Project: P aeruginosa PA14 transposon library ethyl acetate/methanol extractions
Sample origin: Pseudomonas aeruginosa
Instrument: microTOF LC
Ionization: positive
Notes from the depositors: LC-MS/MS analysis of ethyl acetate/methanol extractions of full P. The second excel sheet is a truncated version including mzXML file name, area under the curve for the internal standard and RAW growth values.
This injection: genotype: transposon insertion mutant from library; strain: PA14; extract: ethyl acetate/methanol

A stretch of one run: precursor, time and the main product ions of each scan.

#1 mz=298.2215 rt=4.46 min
145.052:341
146.059:328
158.060:1992
159.069:9999
160.075:1024
161.070:532
168.094:464
170.117:519
172.079:9541
173.083:1870
175.061:491
183.074:546
184.072:532
185.089:791
186.088:737
198.088:1132
199.118:287
200.065:341
210.090:860
211.109:328
212.106:368
214.125:491
226.123:423
254.160:450
259.122:314
282.208:300
296.195:1488
296.311:328

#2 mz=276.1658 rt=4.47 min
146.058:407
147.066:409
160.071:254
175.063:3276
176.066:532
188.072:1116
189.077:340
202.087:308
273.205:1257
274.183:9999

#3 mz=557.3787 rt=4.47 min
121.042:356
124.041:276
132.039:471
159.074:379
160.082:322
161.078:310
185.089:931
188.075:391
199.008:425
211.999:264
238.142:322
245.037:287
260.160:264
270.187:9999
271.187:2195
272.205:7182
273.210:1276
284.207:425
286.182:7299
286.290:379
287.182:2861
288.195:6332
289.191:448
298.212:345
331.184:345
387.055:391
447.872:402
498.091:333

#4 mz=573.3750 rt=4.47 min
158.059:416
171.066:381
174.052:242
196.954:462
199.089:416
216.103:242
226.139:219
256.206:312
265.180:531
272.199:323
273.201:669
286.181:9999
287.189:2136
288.197:5829
289.199:1582
291.213:242
298.229:393
299.222:601
300.202:370
314.216:635
413.966:427
456.302:312
515.264:312
522.247:312

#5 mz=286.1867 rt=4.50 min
130.066:354
144.044:280
146.059:1092
147.067:461
156.080:406
158.061:1354
159.068:5082
160.074:737
162.056:1401
172.076:2220
174.056:783
175.062:3149
176.071:933
183.070:1592
184.077:5107
185.082:1404
186.063:767
188.070:855
189.077:276
198.092:5053
199.097:911
200.098:383
202.090:299
212.107:568
226.123:606
240.139:774
284.204:856
286.183:9999

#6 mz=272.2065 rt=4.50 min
147.069:104
158.061:99
159.069:3156
160.072:424
168.082:302
172.076:1970
173.082:454
175.063:477
184.077:3318
185.083:1672
186.089:640
188.072:154
198.090:244
270.187:4655
272.203:9999

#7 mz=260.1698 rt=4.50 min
130.065:254
137.006:402
146.062:1377
147.067:2076
148.072:678
159.066:244
161.046:858
162.051:222
162.985:339
163.050:349
174.050:942
175.065:9999
176.074:1165
177.078:222
186.056:1759
187.056:773
188.072:2309
189.079:1292
190.069:349
197.088:201
201.105:254
202.085:244
252.952:349
258.155:1387

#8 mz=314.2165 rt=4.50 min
132.075:404
145.067:416
146.057:1126
158.060:1714
159.066:2778
160.073:612
162.052:954
172.076:2167
173.080:587
174.058:942
175.076:465
183.064:514
184.078:2264
185.083:954
186.059:1089
188.070:1175
196.086:587
197.084:551
198.097:857
199.119:404
210.092:685
212.104:759
224.104:539
230.116:857
254.199:416
296.200:1016
312.253:453
314.213:9999

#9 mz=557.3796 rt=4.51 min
159.066:815
162.051:574
166.158:274
171.057:208
185.083:408
186.087:308
212.120:225
228.137:250
270.187:9999
271.190:1431
272.202:5742
273.201:957
274.195:233
284.203:1182
285.197:433
286.181:4882
287.188:799
288.197:2595
289.206:383
331.010:225
421.064:225
445.070:250

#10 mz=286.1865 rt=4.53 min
130.064:478
146.059:1921
147.071:447
158.062:1283
159.068:9999
160.074:1590
162.057:1595
172.076:3309
173.081:1025
174.058:494
175.063:5062
176.069:1279
183.070:1359
184.076:4053
185.082:1530
186.068:2280
187.061:466
188.072:2839
189.078:438
198.091:6155
199.095:1407
202.085:430
212.104:705
214.123:494
226.123:869
240.144:765
270.190:518
284.199:4033

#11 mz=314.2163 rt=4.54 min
116.066:982
132.043:1369
144.040:1072
146.059:2143
148.038:952
158.061:2738
159.067:9999
160.072:2827
162.056:2202
163.062:1250
172.076:6994
173.077:2678
174.058:2886
175.064:4970
176.070:2559
183.069:1904
184.078:5059
185.082:3243
188.070:3362
198.087:1636
199.093:1280
200.104:1755
214.092:1369
217.106:1042
227.089:922
240.874:982
296.199:1874
312.197:1577

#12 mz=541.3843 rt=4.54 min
270.186:9999
271.190:1672
272.201:5937
273.206:846

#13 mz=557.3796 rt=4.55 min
159.078:233
173.080:270
185.076:363
186.087:205
270.188:8564
271.063:233
271.193:1072
272.199:9999
273.205:1137
284.199:1697
285.205:773
286.179:1379
287.189:326
288.197:3820
289.192:550
290.198:335
296.190:280
298.223:214
485.552:233

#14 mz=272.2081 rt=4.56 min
159.070:9999
160.074:893
168.081:396
172.077:5072
173.082:1021
184.077:3644
185.084:1567
186.091:769
198.093:326
270.187:4909

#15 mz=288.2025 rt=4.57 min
130.068:264
144.044:342
146.060:355
147.066:675
158.060:946
159.069:9999
160.072:965
162.055:2043
163.057:256
172.077:2842
173.083:618
174.060:273
175.064:5176
176.068:818
184.078:287
186.088:2563
187.092:437
188.072:1441
189.076:316
198.093:438
200.105:550
202.085:226
214.122:476
228.138:341
270.186:644
286.182:2669

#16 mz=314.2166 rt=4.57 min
134.060:1692
146.057:2717
158.063:2947
159.067:9915
160.075:3716
162.055:3896
167.071:1205
172.077:9999
173.083:1590
174.051:1666
175.062:4281
176.075:1487
183.068:1307
184.073:6613
185.087:4770
186.088:3564
187.054:1692
188.070:2974
196.076:3486
197.079:1410
198.094:1692
200.106:1256
210.094:1154
216.100:1897
228.147:1615
244.139:1307
296.203:2590
312.203:1281

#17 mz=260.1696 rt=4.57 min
127.940:122
133.044:171
146.062:282
147.068:1172
148.105:133
158.059:149
159.067:486
162.058:116
174.046:155
175.064:3344
176.064:448
177.078:149
179.102:122
184.084:133
186.057:851
188.069:1067
189.075:514
201.081:111
202.089:204
214.130:243
228.108:116
242.151:138
254.953:133
258.151:691
260.166:9999

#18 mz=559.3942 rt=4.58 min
270.187:2344
271.191:901
272.203:9999
273.207:1241
274.209:227
288.199:4170
289.196:934
290.201:210
298.209:215

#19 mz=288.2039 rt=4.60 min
144.045:295
146.060:495
147.069:266
158.061:738
159.069:9999
160.072:821
162.056:2066
172.076:1861
173.083:507
175.063:3496
176.069:656
186.089:2142
187.095:472
188.071:705
200.105:376
202.085:225
214.122:341
228.139:248
270.185:471
286.184:1260

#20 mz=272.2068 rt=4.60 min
130.067:250
158.061:521
159.068:9999
160.074:959
161.094:217
168.083:843
169.081:221
172.076:5939
173.084:1326
175.066:1067
176.070:271
184.075:6603
185.080:2837
186.085:1093
188.070:288
198.097:209
270.185:8562

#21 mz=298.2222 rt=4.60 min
156.078:142
158.062:140
159.068:5014
160.071:517
161.076:142
172.077:5488
173.082:1603
174.082:227
183.067:627
184.077:427
185.081:648
186.091:490
187.100:184
188.072:111
196.075:121
198.092:704
199.098:132
210.095:314
211.097:187
212.103:119
214.123:161
216.096:129
224.109:126
242.154:121
296.203:1323
298.218:9999

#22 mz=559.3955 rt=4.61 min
146.067:434
200.124:341
256.145:419
263.025:326
270.186:5566
271.191:775
272.203:8232
272.337:465
273.207:1286
274.170:356
276.044:574
288.193:9999
289.198:2154
290.208:403
294.174:372
298.228:403
515.248:449

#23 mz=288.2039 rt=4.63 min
144.045:293
146.060:974
147.068:910
158.061:803
159.069:9999
160.072:1129
162.056:2383
163.061:260
172.077:2610
173.083:465
174.059:236
175.063:6242
176.069:1288
186.087:2021
187.089:419
188.072:1575
189.078:448
200.103:412
202.086:342
214.120:398
228.139:223
270.185:432
286.183:2292

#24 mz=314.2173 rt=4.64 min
146.060:654
158.060:1404
159.070:5170
160.073:1279
162.058:1019
172.077:2632
173.082:519
174.055:1423
175.064:629
176.072:1149
184.075:2661
185.083:1428
186.089:699
188.071:719
196.079:584
197.084:330
198.090:709
200.102:380
202.089:355
210.088:519
212.105:759
216.103:1738
224.104:549
230.116:724
296.204:629
297.211:384
312.220:310
314.213:9999

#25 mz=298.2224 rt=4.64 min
130.061:353
145.055:436
147.070:287
158.062:646
159.068:9999
160.073:1052
161.078:293
168.080:395
172.077:9977
173.085:1327
174.086:861
175.069:436
176.078:233
184.077:1716
185.080:1028
186.098:370
196.103:299
197.086:257
198.090:1213
199.097:281
200.106:615
201.111:317
210.091:586
211.095:257
212.105:568
214.117:460
228.143:299
296.201:3837

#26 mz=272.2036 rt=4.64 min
105.032:616
130.068:1745
131.066:1211
132.075:698
146.062:1129
155.060:554
156.070:760
159.070:8828
160.072:2422
162.053:678
168.083:1868
169.079:903
172.074:9689
173.083:1047
174.054:1910
175.065:1848
177.044:575
184.076:9324
185.086:3448
186.061:2504
188.070:2833
189.084:575
191.976:575
198.092:842
200.072:739
216.111:678
226.120:678
270.187:9999

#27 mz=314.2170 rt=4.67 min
130.068:658
146.062:1255
158.060:2563
159.068:9999
160.074:4111
162.056:1957
172.077:5356
173.079:1895
174.056:2268
175.063:4058
176.071:979
183.072:818
184.073:3747
185.082:712
186.094:578
188.074:2135
189.061:614
196.074:783
197.085:729
198.094:1343
199.096:1005
202.088:1326
212.109:1895
224.105:498
226.124:596
230.115:650
296.200:1735
312.206:765

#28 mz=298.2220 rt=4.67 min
145.054:331
158.062:380
159.068:6424
160.072:788
162.056:316
163.063:243
172.076:9999
173.079:2219
175.060:530
183.068:754
184.077:754
186.091:681
196.075:331
198.091:1041
199.102:599
200.110:272
210.095:1070
211.103:243
212.101:652
214.121:258
224.110:404
296.202:2286

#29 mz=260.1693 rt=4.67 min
102.049:527
119.073:479
133.051:351
146.061:1773
147.067:2172
148.072:479
152.090:559
159.078:399
161.046:383
162.059:367
174.054:335
175.062:9999
176.066:926
186.057:1118
187.061:431
188.072:1916
188.798:255
189.083:431
200.106:415
202.085:415
215.091:447
234.926:415
245.126:399
247.146:367
258.151:767

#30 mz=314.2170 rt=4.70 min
144.043:1764
146.060:3763
158.061:3666
159.068:9999
160.076:8020
162.054:3450
172.074:8974
173.081:2058
174.055:3470
175.066:8035
176.070:5332
184.077:8606
185.081:2881
186.089:2273
188.073:5880
196.076:2451
198.094:3353
199.099:1431
200.098:1216
202.087:2568
212.105:1646
216.103:1725
245.107:1019
254.150:1235
263.116:1136
296.204:3018
297.204:1745
312.222:3489

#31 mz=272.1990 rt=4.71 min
118.060:286
146.057:688
147.067:454
158.076:286
159.070:3506
160.071:701
172.079:1389
173.081:584
174.084:351
175.065:1455
176.066:312
184.076:1727
185.088:1350
186.056:701
187.063:545
188.063:727
189.078:1169
198.092:610
199.062:454
200.124:545
270.184:3142
272.202:9999

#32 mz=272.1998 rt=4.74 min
133.051:666
142.073:765
146.063:741
147.067:642
159.068:3999
160.069:839
168.081:1629
171.057:666
172.068:790
173.077:1357
174.054:963
175.064:3308
184.077:2964
185.084:1950
186.053:4519
188.068:617
189.077:1333
192.073:987
199.088:864
242.191:494
270.184:4470
272.197:9999

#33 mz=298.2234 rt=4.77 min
145.053:164
146.059:97
158.061:177
159.069:4123
160.074:415
172.077:3386
173.082:803
174.076:106
183.068:94
184.077:393
185.082:239
186.091:261
198.092:306
210.093:128
212.108:109
296.201:457
298.219:9999

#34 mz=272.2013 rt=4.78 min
111.114:1589
158.059:938
159.071:2707
160.073:1263
161.073:1336
172.078:5991
173.084:902
175.063:6243
183.074:938
184.075:9999
185.084:2490
186.055:8772
188.073:866
192.984:1227
198.104:614
199.092:758
200.106:686
242.151:1047
270.181:8231

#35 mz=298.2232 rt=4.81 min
117.055:290
120.048:228
130.058:271
145.053:452
146.059:633
156.078:276
158.063:490
159.068:6988
160.072:1274
168.080:295
172.076:9999
173.083:2154
175.065:666
183.072:228
184.077:2724
185.084:770
186.089:718
188.073:266
196.074:257
198.090:1997
199.103:233
200.097:419
202.085:238
210.089:984
211.105:433
214.128:309
224.109:361
296.201:3054

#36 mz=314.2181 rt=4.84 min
130.068:490
146.060:1712
158.061:2256
159.068:9999
160.074:1873
161.081:517
162.053:1665
172.077:5550
173.080:1076
174.062:1271
175.063:3593
176.072:1567
183.070:681
184.077:1325
185.084:674
186.091:846
188.071:2409
189.076:846
196.075:494
197.080:502
198.092:2565
200.103:498
202.088:1068
210.089:770
211.093:482
212.108:957
216.103:1264
296.200:1952

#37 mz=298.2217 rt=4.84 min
146.062:298
147.070:258
158.057:347
159.069:4416
160.072:574
168.082:236
172.077:3891
173.081:556
174.091:196
175.064:622
176.070:204
183.070:493
184.074:2744
185.084:965
186.090:565
196.071:325
197.073:191
198.093:551
199.088:156
200.097:213
210.091:724
211.098:276
212.107:267
213.124:276
224.101:325
260.921:160
296.201:2441
298.219:9999

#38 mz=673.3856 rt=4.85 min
161.014:610
169.047:1035
171.070:610
185.011:610
203.011:536
211.130:1664
245.027:924
245.106:536
276.933:536
281.063:536
305.042:629
312.118:573
315.105:5620
316.115:573
317.115:776
333.118:980
357.206:832
368.339:499
378.153:665
381.260:9999
382.262:1330
502.196:610
503.250:4213
527.317:2458
528.305:868
599.707:610
630.195:518
656.905:610

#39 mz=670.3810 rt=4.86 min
128.027:1329
129.053:1489
153.059:1968
153.122:1701
154.141:1437
158.998:1543
171.141:2127
183.065:1595
189.156:1437
191.024:2766
203.029:1543
211.007:1861
211.132:3935
253.112:1277
263.108:2181
272.233:1489
275.111:1489
276.928:1543
281.128:1543
286.173:1437
315.107:8935
333.114:2127
357.188:3244
381.256:9999
444.143:1489
463.230:1543
503.252:6274
527.308:5053

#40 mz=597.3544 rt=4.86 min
173.013:931
175.048:1000
185.003:1000
281.120:931
282.272:965
284.192:2413
286.187:3484
288.193:965
297.211:965
298.223:1827
299.071:931
300.240:931
308.144:1310
309.163:1000
310.149:862
310.208:897
312.195:1827
313.234:2207
314.215:9999
317.126:1413
331.149:1483
367.092:862
373.150:2619
435.255:931
437.172:1034
561.269:1138
563.283:897
592.641:1034

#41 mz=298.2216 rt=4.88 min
143.071:433
146.065:508
156.086:463
158.059:866
159.012:448
159.067:9482
160.074:1209
168.077:1448
172.075:7762
173.084:1582
174.067:388
175.065:1418
184.077:9999
185.084:5092
186.092:1881
187.092:508
196.076:478
198.090:970
199.092:642
200.067:627
202.077:388
203.084:493
210.092:791
211.097:388
212.105:522
214.121:552
215.101:478
296.201:3313

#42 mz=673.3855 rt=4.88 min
85.027:543
112.050:580
139.043:599
151.039:543
153.051:637
169.049:731
187.053:506
211.134:1367
245.017:580
291.111:524
315.105:5112
316.113:1423
333.117:2097
339.142:506
346.198:861
357.199:618
372.190:487
381.260:8031
382.250:1217
485.258:506
503.243:4062
504.243:861
505.257:637
527.318:2903
549.796:787
562.290:599
671.245:506
673.377:9999

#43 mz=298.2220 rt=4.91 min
146.059:243
147.070:133
158.059:569
159.067:3330
160.069:193
161.078:115
168.079:271
170.085:174
172.078:2398
173.080:518
175.067:216
183.065:339
184.075:3606
184.158:174
185.084:1808
186.089:1417
186.218:138
187.097:119
188.084:128
196.078:303
198.087:431
201.135:161
210.087:165
211.103:280
226.120:119
294.853:138
296.204:395
298.218:9999

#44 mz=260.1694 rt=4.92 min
97.101:1108
132.039:814
134.068:814
146.059:1889
147.066:2116
157.086:1173
158.051:1108
159.070:652
160.077:1042
175.064:9999
176.068:879
184.076:814
185.045:1205
186.055:2411
188.074:2215
200.109:1857
203.093:879
258.159:847

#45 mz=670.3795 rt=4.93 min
85.027:991
129.052:574
153.059:800
153.130:1860
171.067:782
171.138:1687
211.130:2069
213.068:661
253.063:678
263.049:922
277.049:609
305.134:696
315.104:6210
315.211:626
329.134:626
333.109:887
349.145:643
357.193:817
381.259:9999
409.176:1113
503.247:3130
504.246:817
519.221:678
520.209:817
527.318:3391
537.210:1322
539.265:643
565.479:591

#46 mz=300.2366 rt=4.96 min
159.069:2418
160.072:503
161.068:136
168.084:313
172.078:1682
173.082:407
175.066:261
184.076:3186
185.084:1124
186.091:843
187.103:121
198.094:352
214.101:134
298.217:5947
300.234:9999

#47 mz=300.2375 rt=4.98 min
130.069:150
158.060:177
159.069:2903
160.072:435
168.082:174
172.076:2447
173.082:551
175.067:326
184.077:2683
185.085:1113
186.088:395
198.092:419
298.218:6064
300.233:9999

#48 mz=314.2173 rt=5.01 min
130.061:475
146.061:3412
147.066:1667
158.057:1041
159.067:4408
160.076:1360
161.081:384
162.056:924
170.061:658
172.077:1849
174.057:2604
175.063:9999
176.069:2995
183.071:1061
184.077:2299
185.083:846
186.065:1185
188.071:5690
189.079:1380
198.090:2506
202.084:1282
214.096:436
226.117:814
240.145:371
245.105:749
254.153:683
296.203:573
312.228:3990

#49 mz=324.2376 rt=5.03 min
95.083:1929
106.948:3002
120.049:1929
146.067:1786
159.069:3288
160.072:1929
168.086:1786
172.071:9999
172.804:1572
178.029:1429
183.069:1786
184.075:4144
185.089:7502
186.083:2215
190.029:2072
191.040:2572
193.029:1429
195.026:2786
197.079:4500
198.093:3002
210.092:1929
213.012:2500
252.139:2429
254.160:1714
274.087:1644
305.142:2000
321.192:1786
322.157:1644

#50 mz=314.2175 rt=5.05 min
146.061:1481
147.071:433
158.060:310
159.069:2224
160.073:484
161.056:224
162.056:228
172.078:1225
173.081:333
174.057:1318
175.063:3989
176.067:614
184.073:360
185.084:281
186.080:424
187.062:187
188.070:2142
189.076:940
198.096:477
199.095:281
200.111:192
202.089:267
203.095:185
216.102:201
245.103:205
272.167:178
312.232:2807
314.213:9999

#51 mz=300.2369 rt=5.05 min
146.063:168
159.068:2458
160.074:557
168.079:547
172.077:3010
173.085:322
184.077:2362
185.084:1560
186.093:762
187.095:198
198.092:429
242.152:148
291.187:138
298.217:6728
300.234:9999
